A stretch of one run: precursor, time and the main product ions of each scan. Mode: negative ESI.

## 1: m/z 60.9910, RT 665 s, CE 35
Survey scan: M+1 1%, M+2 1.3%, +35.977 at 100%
60.9911=100

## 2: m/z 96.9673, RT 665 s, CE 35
78.9568=100
96.9673=21

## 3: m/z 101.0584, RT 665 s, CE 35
56.9936=3
57.0327=1
101.0585=100

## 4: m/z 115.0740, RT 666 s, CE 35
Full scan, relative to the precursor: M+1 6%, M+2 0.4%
62.9136=2
71.0117=32
83.0116=24
115.0741=100

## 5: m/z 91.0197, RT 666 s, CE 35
59.9653=5
74.9886=100
75.9600=9
75.9881=4
91.0198=37

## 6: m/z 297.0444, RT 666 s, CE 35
149.0070=100
150.0070=9
223.0257=5
264.9819=50
265.9827=7
281.0131=26
282.0150=5
282.9921=11
297.0443=75

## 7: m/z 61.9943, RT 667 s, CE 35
60.9911=100
61.9863=51

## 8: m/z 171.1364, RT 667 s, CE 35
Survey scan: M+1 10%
60.9675=1
78.9568=20
80.9627=1
96.9576=2
96.9673=2
127.0741=7
171.1365=100

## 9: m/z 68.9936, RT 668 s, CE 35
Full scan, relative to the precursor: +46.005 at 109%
68.0119=1
68.9936=100

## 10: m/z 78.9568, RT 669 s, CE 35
62.9620=1
78.9568=100

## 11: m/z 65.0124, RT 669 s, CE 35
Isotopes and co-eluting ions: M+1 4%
63.9905=1
65.0124=100

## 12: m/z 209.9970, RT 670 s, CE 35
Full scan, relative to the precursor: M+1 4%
56.0811=10
68.9935=90
78.9568=44
80.9631=81
84.0431=24
104.9937=14
112.9346=100
117.1235=12
121.0275=46
128.0333=87
166.0520=21
166.9920=23
180.9439=11

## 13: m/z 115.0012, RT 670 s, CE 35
71.0117=100
72.0149=5
83.0117=49
115.0014=16

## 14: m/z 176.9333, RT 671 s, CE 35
78.9568=100
158.9227=27
176.9335=36

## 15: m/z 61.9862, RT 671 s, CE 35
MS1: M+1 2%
56.6215=4
59.4105=4
61.9863=100

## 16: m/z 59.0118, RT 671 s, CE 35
57.9737=1
59.0118=100

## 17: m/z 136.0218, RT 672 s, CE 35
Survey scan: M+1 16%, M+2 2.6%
71.0116=3
73.0184=41
73.9942=6
74.0217=30
74.9976=7
78.9568=21
91.0287=4
92.0323=7
96.9672=4
117.0079=50
118.0113=100
119.0147=13
136.0219=34

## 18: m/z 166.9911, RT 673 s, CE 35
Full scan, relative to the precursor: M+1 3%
68.9936=100
166.9912=6

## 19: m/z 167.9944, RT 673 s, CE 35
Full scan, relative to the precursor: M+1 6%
68.9936=100

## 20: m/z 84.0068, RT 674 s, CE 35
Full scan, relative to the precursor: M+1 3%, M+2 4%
51.8747=100
53.8275=83
60.5413=82

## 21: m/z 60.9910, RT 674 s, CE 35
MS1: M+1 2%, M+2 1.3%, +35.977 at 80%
60.9911=100

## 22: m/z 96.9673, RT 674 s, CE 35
78.9568=100
96.9673=22

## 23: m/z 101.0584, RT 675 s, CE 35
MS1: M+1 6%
56.9937=4
60.9909=1
101.0585=100

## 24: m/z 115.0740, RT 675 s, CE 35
114.0533=2
114.2440=1
114.9308=14
115.0013=3
115.0373=1
115.0741=100
116.0228=1
116.0320=4
116.0685=13
116.0768=10
121.7200=1
124.1257=1
130.3378=1
146.0224=1
158.0344=1
271.4619=1
327.3881=1
437.5315=1
661.6364=1
724.6851=1
924.9926=1

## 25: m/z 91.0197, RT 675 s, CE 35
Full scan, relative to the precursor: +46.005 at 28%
59.9652=6
74.9886=100
75.9600=14
75.9881=4
91.0198=57

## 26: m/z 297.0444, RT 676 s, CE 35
149.0071=100
150.0068=5
264.9820=57
265.9832=11
281.0131=21
282.9934=10
297.0439=54

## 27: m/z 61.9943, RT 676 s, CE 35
60.9911=100
61.9863=43

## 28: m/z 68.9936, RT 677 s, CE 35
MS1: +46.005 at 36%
62.0576=1
68.9936=100

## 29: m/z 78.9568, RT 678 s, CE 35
78.9568=100

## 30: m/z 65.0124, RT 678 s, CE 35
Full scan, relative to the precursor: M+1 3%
63.9906=1
64.0046=1
65.0124=100

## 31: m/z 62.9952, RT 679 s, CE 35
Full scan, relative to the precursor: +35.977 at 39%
61.9863=100
62.9953=9

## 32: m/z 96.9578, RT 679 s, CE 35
78.9568=100

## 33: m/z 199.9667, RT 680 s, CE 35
74.0048=51
78.9566=3
80.9629=100
96.9671=5
112.9349=17
120.0100=33
136.0049=65
199.9668=46

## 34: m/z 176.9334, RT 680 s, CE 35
78.9568=100
158.9230=29
176.9336=24

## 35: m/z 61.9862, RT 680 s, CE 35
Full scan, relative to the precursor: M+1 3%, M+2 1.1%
50.0858=2
61.9863=100

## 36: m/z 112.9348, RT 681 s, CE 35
68.9936=59
79.9552=14
95.9497=7
112.9349=100

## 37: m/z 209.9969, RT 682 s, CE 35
68.9936=100
70.9469=13
104.9929=12
112.9350=75
142.9897=20
166.0511=18
166.9915=31
170.9850=15
180.1933=14

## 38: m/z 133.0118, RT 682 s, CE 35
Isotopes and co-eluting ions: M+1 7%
71.0117=42
72.9909=9
89.0222=7
115.0013=100
116.0047=10
133.0120=37

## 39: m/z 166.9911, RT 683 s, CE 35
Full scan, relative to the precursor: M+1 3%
68.9936=100
166.9913=5

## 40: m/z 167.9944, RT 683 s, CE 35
68.9936=100

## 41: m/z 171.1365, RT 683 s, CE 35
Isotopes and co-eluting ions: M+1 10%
68.0119=2
78.9568=10
80.9629=1
94.0275=3
96.9578=2
96.9672=1
127.0741=7
171.1366=100

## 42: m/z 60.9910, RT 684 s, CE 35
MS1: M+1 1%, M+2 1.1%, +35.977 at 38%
60.9911=100

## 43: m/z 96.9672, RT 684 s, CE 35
78.9568=100
96.9673=20

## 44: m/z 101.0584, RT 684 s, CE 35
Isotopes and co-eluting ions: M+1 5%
56.9938=4
60.9912=1
101.0584=100

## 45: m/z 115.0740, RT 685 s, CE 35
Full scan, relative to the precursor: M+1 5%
59.0116=2
71.0117=18
71.0480=1
83.0116=24
84.0147=1
115.0740=100

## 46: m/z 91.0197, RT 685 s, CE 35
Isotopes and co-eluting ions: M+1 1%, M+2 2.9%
59.9651=4
74.9885=100
75.9601=8
75.9881=4
91.0197=36

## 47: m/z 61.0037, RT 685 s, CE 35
60.9911=100

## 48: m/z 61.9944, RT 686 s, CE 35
60.9911=100
61.9863=39

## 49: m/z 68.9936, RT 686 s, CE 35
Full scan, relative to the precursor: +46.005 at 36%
50.0016=2
68.9936=100

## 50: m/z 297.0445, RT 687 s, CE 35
74.9883=4
80.9630=6
92.9990=4
136.0048=5
149.0071=99
150.0068=5
199.9669=11
223.0258=7
264.9821=49
265.9829=7
281.0133=30
282.0129=6
282.9923=10
297.0446=100

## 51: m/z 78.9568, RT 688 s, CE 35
78.9568=100

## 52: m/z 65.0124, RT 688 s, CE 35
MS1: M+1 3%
63.9905=1
64.0046=1
65.0124=100

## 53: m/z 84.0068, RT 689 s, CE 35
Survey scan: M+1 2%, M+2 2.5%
69.6936=100

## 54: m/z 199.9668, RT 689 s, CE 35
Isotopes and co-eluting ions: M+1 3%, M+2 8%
74.0048=52
80.9629=100
112.9349=15
120.0100=43
136.0050=88
199.9668=58

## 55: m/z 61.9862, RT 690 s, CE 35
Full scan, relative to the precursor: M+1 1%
60.9911=100
61.9863=40

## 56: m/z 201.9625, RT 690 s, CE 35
74.0048=50
75.0080=7
76.0006=37
80.9629=100
81.9624=5
82.9588=51
82.9671=9
112.9349=5
114.9307=18
120.0104=22
121.0140=6
122.0059=20
136.0049=38
137.0090=12
138.0007=36
138.0100=5
201.9620=32

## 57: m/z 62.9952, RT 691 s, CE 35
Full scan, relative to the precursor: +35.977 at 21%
61.9863=100
62.9953=9

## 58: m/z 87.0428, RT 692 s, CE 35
60.1646=3
87.0429=100

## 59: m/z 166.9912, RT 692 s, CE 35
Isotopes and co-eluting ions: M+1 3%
68.9936=100
166.9911=8

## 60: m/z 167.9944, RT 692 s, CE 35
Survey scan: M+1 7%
68.9936=100

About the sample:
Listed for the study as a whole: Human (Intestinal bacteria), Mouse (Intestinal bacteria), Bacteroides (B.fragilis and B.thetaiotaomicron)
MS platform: Thermo Q-Exactive HF
Treatment: 13C-labelled inulin tracer
Method: HILIC-HRMS
Time: 24 h
Material: microbial cells
Project: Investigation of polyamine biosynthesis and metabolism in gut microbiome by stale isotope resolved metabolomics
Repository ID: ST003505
